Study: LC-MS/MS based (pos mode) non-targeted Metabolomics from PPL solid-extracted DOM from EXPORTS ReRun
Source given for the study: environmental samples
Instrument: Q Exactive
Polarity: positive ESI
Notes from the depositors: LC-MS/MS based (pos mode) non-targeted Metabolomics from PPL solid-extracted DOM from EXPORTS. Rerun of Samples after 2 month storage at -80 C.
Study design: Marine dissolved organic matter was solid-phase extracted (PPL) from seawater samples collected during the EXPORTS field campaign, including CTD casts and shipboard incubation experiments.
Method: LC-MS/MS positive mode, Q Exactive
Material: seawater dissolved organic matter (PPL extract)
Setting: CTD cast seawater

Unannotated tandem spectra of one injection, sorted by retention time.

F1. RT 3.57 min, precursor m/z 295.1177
189.091:100 217.893:94 277.116:89 161.096:84 133.101:75 203.106:71 175.075:70 231.102:56 217.086:52 147.081:51 232.098:47 119.086:47 203.071:47 192.102:46 145.101:45 175.112:45 235.098:44 263.101:43 207.102:42 180.102:40 249.114:40 105.070:39

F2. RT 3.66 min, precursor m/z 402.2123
74.097:100 57.071:11 261.112:3 339.105:3 303.123:3 367.141:2 289.107:2 149.060:2 123.080:2 247.096:2 143.086:2 243.102:2

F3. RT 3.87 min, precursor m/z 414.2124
74.097:100 57.071:11 273.112:3 333.134:3 213.092:2 287.127:2 361.127:2 379.141:2

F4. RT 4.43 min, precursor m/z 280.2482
74.097:100 234.113:18 220.098:10 57.071:9 262.108:9 189.115:8 190.124:6 206.119:6 248.092:6 188.107:5 202.086:4 124.076:4 220.061:4 248.129:4 160.075:4 207.101:4 145.101:3 177.092:3 216.067:3 227.949:3 192.105:3 244.101:3

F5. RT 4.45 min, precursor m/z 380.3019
74.097:100 262.191:17 58.066:11 57.071:8 290.186:6 218.180:5 177.138:3 362.162:2

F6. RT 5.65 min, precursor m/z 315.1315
135.053:100 315.129:59 193.095:26 255.137:9 269.152:9 227.106:7 199.111:7 297.147:7 195.116:7 241.121:7 213.126:6 255.102:6 209.132:6 183.116:5 181.101:5 169.101:5 171.116:5 143.085:5 81.032:5 197.131:5 121.064:5 173.096:5

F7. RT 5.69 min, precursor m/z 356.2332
74.097:100 181.065:59 238.123:16 266.117:15 57.071:11 220.217:3

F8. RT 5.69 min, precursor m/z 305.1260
305.130:100 171.117:47 245.117:41 259.133:39 157.101:38 217.122:37 199.112:36 173.096:34 185.096:34 227.106:29 145.101:29 203.107:28 213.127:26 231.138:25 213.090:25 185.132:24 159.117:23 107.086:23 143.086:22 175.112:21 161.096:21 241.122:21

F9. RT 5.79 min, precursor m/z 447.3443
74.097:100 329.233:37 244.180:18 357.229:10 57.071:10 217.170:4 309.183:3 157.101:2 309.146:2 213.128:2 176.130:2 253.122:2 237.126:2 95.050:2 429.151:2 303.329:2 281.117:2

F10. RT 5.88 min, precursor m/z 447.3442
74.097:100 329.233:14 57.071:11 244.181:8 75.100:4 281.117:4 119.086:3 281.153:3 133.102:3 93.070:3 223.149:3 217.169:2 99.044:2 253.122:2 323.165:2 171.117:2 95.086:2 211.113:2 277.123:2 267.136:2 175.075:2 369.174:2

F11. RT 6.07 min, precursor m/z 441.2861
181.065:100 266.117:86 74.097:43 238.123:37 58.066:11 351.170:10 57.071:4

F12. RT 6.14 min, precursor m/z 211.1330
123.081:100 211.132:88 153.091:80 111.044:22 71.050:19 125.096:17 151.112:16 165.127:12 95.086:8 107.085:7 193.121:7 151.075:6 155.084:5 113.059:5 183.116:5 81.070:5 169.101:4 137.059:4 123.116:4 141.090:4 196.124:4 133.101:4

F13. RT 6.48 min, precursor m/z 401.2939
74.097:100 183.162:7 195.117:5 57.070:5 295.134:5 159.080:4 133.101:4 225.127:4 119.085:4 147.185:4 135.081:4 109.064:4 295.168:4 383.186:4 131.086:4 171.116:4 185.096:4 121.065:4 199.112:3 229.123:3 209.133:3 227.108:3

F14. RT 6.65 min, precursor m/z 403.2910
74.097:100 218.204:16 297.148:6 283.134:6 183.162:5 157.102:5 225.127:5 185.095:5 57.071:5 237.127:4 241.122:4 109.065:4 169.101:4 357.169:4 279.137:4 197.096:4 213.089:4 223.110:4 197.132:4 83.050:4 211.112:4 311.165:4

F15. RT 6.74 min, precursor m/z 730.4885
74.097:100 183.162:72 147.185:13 185.160:12 292.229:4 57.071:4 369.284:3 168.959:3 314.764:3 130.913:3 485.379:3 85.076:3

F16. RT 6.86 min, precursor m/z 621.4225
74.097:100 183.162:45 217.236:22 147.186:9 185.159:9 303.345:4 303.311:3 75.101:3 501.582:3 57.071:3 153.034:2 116.126:2 197.097:2

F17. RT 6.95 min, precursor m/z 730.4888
74.097:100 183.162:71 185.160:17 147.186:11 292.226:4 401.295:3 57.071:3 279.972:2 61.079:2 73.886:2 178.877:2 581.241:2

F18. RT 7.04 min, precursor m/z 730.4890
74.097:100 183.162:89 185.160:17 147.186:11 292.226:3 267.973:3 57.071:3 596.272:2 294.227:2 695.434:2 96.056:2 403.289:2 211.850:2

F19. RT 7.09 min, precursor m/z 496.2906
74.097:100 57.071:11 217.031:10 303.336:3

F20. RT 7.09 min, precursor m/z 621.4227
74.097:100 183.162:43 185.159:12 147.186:7 303.320:4 57.071:3 303.352:2 305.721:2 219.029:2 52.910:2

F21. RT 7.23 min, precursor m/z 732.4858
74.097:100 183.162:66 185.159:32 218.092:12 147.186:11 294.225:4 403.292:3 303.334:3 267.098:2 339.308:2 401.296:2 285.177:2 54.067:2

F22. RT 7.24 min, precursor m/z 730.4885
74.097:100 183.162:80 185.160:15 147.186:8 218.102:7 292.228:5 218.128:3 303.338:2 294.225:2 57.071:2

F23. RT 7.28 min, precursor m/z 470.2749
74.097:100 57.071:11

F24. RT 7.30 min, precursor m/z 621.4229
74.097:100 183.162:47 185.159:13 147.185:9 303.327:3

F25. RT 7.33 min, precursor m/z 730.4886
74.097:100 183.162:83 185.159:15 147.186:13 218.075:9 292.227:5 57.071:3 230.119:2 403.290:2

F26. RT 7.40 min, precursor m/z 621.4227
74.097:100 183.162:44 147.186:12 185.159:10 303.345:2 57.070:2 75.100:2

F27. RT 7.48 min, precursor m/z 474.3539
74.097:100 217.237:21 57.071:11 303.323:4 230.229:3 422.653:3

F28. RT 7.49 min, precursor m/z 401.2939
74.097:100 183.162:11 147.186:4 57.070:3 281.151:3 145.102:2 173.096:2 283.132:2 201.092:2 195.115:2 213.090:2

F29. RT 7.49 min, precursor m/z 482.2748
74.097:100 217.009:12 57.071:10 303.338:4

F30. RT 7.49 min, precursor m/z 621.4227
74.097:100 183.162:43 185.159:11 147.186:7 303.313:2 303.348:2 75.100:2 57.071:2

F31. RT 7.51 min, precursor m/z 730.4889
74.097:100 183.162:81 185.159:16 147.185:11 218.231:10 403.290:3 303.332:3 57.071:3 292.228:3

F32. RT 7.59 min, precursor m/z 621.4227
74.097:100 183.162:45 185.160:11 147.185:10

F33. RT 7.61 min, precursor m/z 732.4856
74.097:100 183.162:63 185.159:35 147.186:12 217.825:11 57.071:3 294.223:3 303.320:3

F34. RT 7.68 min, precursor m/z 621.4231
74.097:100 183.162:41 217.276:11 147.186:11 185.160:10 303.326:4 57.071:4

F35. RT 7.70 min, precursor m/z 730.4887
74.097:100 183.162:81 185.159:17 147.186:12 292.228:5 303.338:3 294.227:2

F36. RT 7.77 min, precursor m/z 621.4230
74.097:100 183.162:38 185.159:10 147.186:8 218.805:6 57.071:2

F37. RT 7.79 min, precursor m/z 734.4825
74.097:100 183.162:41 185.159:40 147.186:9 219.052:3 75.100:3 269.111:3 184.165:3

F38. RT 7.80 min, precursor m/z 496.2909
74.097:100 57.071:13 218.105:11

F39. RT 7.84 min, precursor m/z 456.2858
181.065:100 266.117:30 238.123:26 74.097:26 57.071:3

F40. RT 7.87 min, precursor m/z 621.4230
74.097:100 183.162:47 218.076:10 185.159:10 147.186:9 303.331:2

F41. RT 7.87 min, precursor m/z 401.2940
74.097:100 183.162:11 217.861:11 147.186:4 57.071:3 95.086:3 303.332:2 295.168:2 109.101:2

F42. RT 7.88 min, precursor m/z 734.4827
74.097:100 183.162:50 185.159:48 147.185:12 75.100:4 57.071:4 294.225:4 310.954:3 66.941:3 167.040:3 74.050:3

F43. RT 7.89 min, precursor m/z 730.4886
74.097:100 183.162:93 185.159:18 147.186:14 292.228:5 401.296:3 303.330:2 294.224:2

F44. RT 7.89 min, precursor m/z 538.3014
74.097:100 57.071:10 385.293:2 303.320:2

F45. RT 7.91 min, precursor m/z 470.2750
74.097:100 219.209:13 57.071:11 303.340:3 127.111:2 394.061:2 285.975:2

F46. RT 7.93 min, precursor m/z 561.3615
561.361:100 74.097:30 218.988:14 57.071:4 75.100:3 301.279:3 289.770:3 334.698:3

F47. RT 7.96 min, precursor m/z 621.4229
74.097:100 183.162:46 185.159:10 147.186:9

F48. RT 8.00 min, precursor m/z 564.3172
74.097:100 57.071:11 303.328:4 355.050:3 398.878:2 437.195:2 118.948:2 223.108:2

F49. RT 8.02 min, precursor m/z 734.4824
74.097:100 185.160:40 183.163:37 218.217:11 147.186:10 218.244:8 303.328:6 120.032:3 658.421:3 393.307:3

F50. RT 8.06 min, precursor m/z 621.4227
74.097:100 183.162:52 185.160:12 147.186:9 621.414:3 75.100:3 57.070:3 303.344:2

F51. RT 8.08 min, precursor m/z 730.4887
74.097:100 183.162:82 185.159:19 147.186:13 292.228:3 294.226:2 401.288:2

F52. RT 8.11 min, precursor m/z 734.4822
74.097:100 183.162:45 185.159:43 147.185:12 221.911:8 621.790:3 57.071:3 566.138:3 426.315:3 443.135:2 553.567:2

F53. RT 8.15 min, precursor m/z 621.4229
74.097:100 183.162:48 621.421:19 185.159:12 147.186:8 57.071:2

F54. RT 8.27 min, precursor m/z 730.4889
74.097:100 183.162:88 185.159:16 147.186:12 292.227:4 403.291:3 57.071:3 401.293:2 294.225:2

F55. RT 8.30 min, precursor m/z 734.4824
74.097:100 183.162:45 185.159:42 217.023:22 147.185:10 57.070:4 294.226:4 317.119:3 303.316:3 184.166:3 59.935:3 270.793:3 115.068:3

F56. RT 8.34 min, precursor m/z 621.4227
74.097:100 183.162:47 621.419:22 185.159:13 147.186:9 218.247:5 75.100:2 57.071:2

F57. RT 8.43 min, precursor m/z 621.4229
74.097:100 183.162:46 185.159:11 147.186:9 57.071:2

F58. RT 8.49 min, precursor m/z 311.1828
183.063:100 311.184:61 217.983:11 217.957:4 251.107:3 303.336:3 195.118:2 265.158:2 159.116:2 209.131:2 149.150:2 168.012:2

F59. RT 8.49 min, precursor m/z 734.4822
74.097:100 185.159:53 183.162:49 147.185:14 184.166:5 294.225:4 90.046:3 140.871:3

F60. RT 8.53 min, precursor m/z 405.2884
74.097:100 185.159:7 303.339:7 57.071:6 215.106:5 93.118:5 165.015:4 253.123:4 155.180:4 286.865:4 235.113:4
